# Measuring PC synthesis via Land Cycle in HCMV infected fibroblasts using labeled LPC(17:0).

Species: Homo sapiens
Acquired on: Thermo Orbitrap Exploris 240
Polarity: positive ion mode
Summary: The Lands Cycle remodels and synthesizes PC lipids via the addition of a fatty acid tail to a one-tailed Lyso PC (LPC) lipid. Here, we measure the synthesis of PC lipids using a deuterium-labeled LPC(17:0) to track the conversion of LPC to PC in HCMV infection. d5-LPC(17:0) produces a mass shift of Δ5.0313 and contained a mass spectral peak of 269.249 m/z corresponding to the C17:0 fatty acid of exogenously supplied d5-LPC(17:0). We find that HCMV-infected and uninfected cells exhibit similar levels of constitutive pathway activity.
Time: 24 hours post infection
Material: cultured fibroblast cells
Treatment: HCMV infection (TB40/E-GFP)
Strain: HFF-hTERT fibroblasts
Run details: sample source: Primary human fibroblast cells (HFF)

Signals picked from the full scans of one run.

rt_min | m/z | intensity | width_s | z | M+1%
7.12 | 937.5767 | 3.6e5 | 4 | - | -
7.12 | 404.2068 | 3.2e5 | 16 | - | -
7.12 | 370.3031 | 2.6e5 | 4 | - | -
7.13 | 418.2589 | 6.5e5 | 12 | - | -
7.13 | 779.5390 | 5.1e5 | 6 | - | -
7.13 | 209.1174 | 4.0e5 | 6 | - | -
7.13 | 824.5430 | 3.9e5 | 8 | - | -
7.13 | 777.6071 | 3.6e5 | 3 | - | -
7.13 | 719.6275 | 3.5e5 | 8 | - | -
7.13 | 612.1825 | 2.9e5 | 7 | - | -
7.14 | 837.5470 | 9.1e5 | 20 | - | -
7.14 | 774.5040 | 3.7e5 | 7 | - | -
7.14 | 858.5253 | 1.9e5 | 8 | - | -
7.15 | 554.5140 | 8.1e5 | 3 | - | -
7.15 | 1280.8561 | 7.1e5 | 4 | 1 | 72
7.15 | 827.5608 | 4.3e5 | 4 | - | -
7.15 | 802.6103 | 4.1e5 | 7 | - | -
7.15 | 1490.1166 | 3.3e5 | 5 | 1 | 70
7.15 | 915.5929 | 3.3e5 | 7 | - | -
7.16 | 814.6008 | 4.4e5 | 3 | - | -
7.16 | 765.5609 | 4.3e5 | 7 | - | -
7.16 | 285.2981 | 4.0e5 | 26 | - | -
7.16 | 704.5570 | 3.8e5 | 7 | - | -
7.17 | 524.5035 | 8.6e5 | 5 | 1 | 40
7.17 | 788.6035 | 8.2e5 | 12 | - | -
7.17 | 762.5028 | 8.0e5 | 6 | - | -
7.17 | 358.2013 | 5.9e5 | 23 | - | -
7.17 | 903.5957 | 5.1e5 | 4 | 1 | 73
7.17 | 870.6064 | 4.9e5 | 7 | - | -
7.17 | 743.6040 | 4.2e5 | 9 | - | -
7.17 | 802.5582 | 3.8e5 | 7 | - | -
7.17 | 593.5495 | 3.2e5 | 4 | - | -
7.17 | 822.5879 | 2.9e5 | 8 | - | -
7.18 | 909.6255 | 9.9e5 | 8 | 1 | 54
7.18 | 811.5300 | 2.2e5 | 3 | - | -
7.19 | 848.5392 | 6.4e5 | 10 | - | -
7.19 | 766.6097 | 5.8e5 | 11 | - | -
7.19 | 842.6270 | 4.0e5 | 7 | 1 | 65
7.19 | 546.4850 | 4.0e5 | 3 | - | -
7.19 | 1516.1296 | 3.1e5 | 9 | - | -
